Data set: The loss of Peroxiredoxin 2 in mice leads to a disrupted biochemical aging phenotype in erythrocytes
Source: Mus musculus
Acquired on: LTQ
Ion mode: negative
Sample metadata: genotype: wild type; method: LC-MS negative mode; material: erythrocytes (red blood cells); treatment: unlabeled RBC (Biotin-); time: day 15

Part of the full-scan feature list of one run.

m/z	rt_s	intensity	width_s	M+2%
364.9	33	2.6e4	2	-
265.0	33	5.4e5	3	2
132.1	33	1.3e5	3	-
530.8	33	6.4e4	3	5
339.0	33	2.3e4	3	-
450.8	34	2.2e4	2	-
185.0	34	8.0e4	3	-
191.1	34	2.8e4	3	-
362.7	35	5.5e4	2	-
283.2	35	1.7e4	3	-
460.6	36	2.0e4	2	-
171.1	36	5.5e4	3	-
195.0	36	3.8e5	3	-
292.9	36	2.1e5	3	-
390.6	36	1.9e5	2	4
143.0	36	1.4e5	3	-
488.5	36	1.2e5	3	-
586.4	36	6.3e4	2	5
506.0	36	3.3e4	2	-
269.0	36	2.5e4	3	-
130.1	36	2.3e4	3	-
366.8	36	2.3e4	3	-
117.1	36	2.1e4	3	-
684.4	36	1.8e4	2	-
603.6	37	2.4e4	2	-
252.6	37	2.3e4	2	-
611.1	38	1.3e5	5	-
305.2	38	1.2e5	2	-
708.7	38	9.1e4	1	16
146.1	38	5.6e4	3	-
806.7	38	4.0e4	1	-
147.1	38	1.6e4	5	-
133.0	38	2.9e5	2	-
132.2	38	4.7e4	3	-
207.0	38	4.2e4	2	-
244.1	38	2.5e4	2	-
230.0	38	2.1e4	2	-
195.9	39	6.3e4	3	-
181.9	39	4.2e4	3	-
515.4	39	3.4e4	2	-
302.8	39	3.1e4	3	-
168.0	39	2.1e4	3	-
291.2	39	1.8e4	3	-
327.9	39	1.7e4	4	-
330.1	39	1.6e4	2	-
193.8	39	4.9e4	3	-
464.1	39	4.4e4	2	-
460.6	39	3.6e4	2	-
514.7	39	3.4e4	3	-
462.7	39	3.4e4	3	-
517.5	39	3.3e4	2	-
197.9	39	3.1e4	2	-
141.0	39	2.8e4	3	-
516.7	39	2.7e4	6	-
329.0	39	2.5e4	3	-
513.5	39	2.2e4	4	-
99.2	40	1.7e5	4	-
201.0	40	2.5e4	3	-
119.0	40	1.2e5	2	-
121.1	40	5.1e4	2	-
214.9	40	4.9e4	2	-
109.0	40	3.7e4	2	-
412.6	40	3.2e4	3	-
394.7	40	3.2e4	2	-
111.1	40	2.5e4	2	-
177.0	40	2.3e4	1	-
155.1	40	2.1e4	1	-
224.9	40	2.1e4	1	-
198.9	40	2.0e4	1	-
193.0	40	2.0e4	2	-
414.7	40	1.8e4	3	-
298.8	40	1.8e4	3	-
305.2	41	2.0e5	2	-
135.0	41	1.1e5	3	-
125.1	41	8.8e4	3	-
218.8	41	6.4e4	2	-
633.2	41	4.9e4	2	-
250.8	41	4.5e4	3	-
506.5	41	4.3e4	2	-
202.9	41	4.1e4	2	-
528.1	41	3.7e4	3	-
649.2	41	3.7e4	3	-
487.7	41	3.5e4	2	-
137.0	41	3.3e4	2	-
655.2	41	3.2e4	2	-
127.1	41	3.2e4	3	-
613.4	41	3.0e4	3	-
442.5	41	2.6e4	2	-
693.8	41	2.5e4	4	-
577.6	41	2.5e4	4	-
546.3	41	2.5e4	3	-
324.7	41	2.5e4	2	-
340.6	41	2.4e4	2	-
543.9	41	2.4e4	4	-
240.9	41	2.3e4	2	-
630.5	41	2.3e4	3	-
635.4	41	2.2e4	3	-
581.7	41	2.2e4	3	-
568.3	41	2.2e4	5	-
604.8	41	2.1e4	3	-
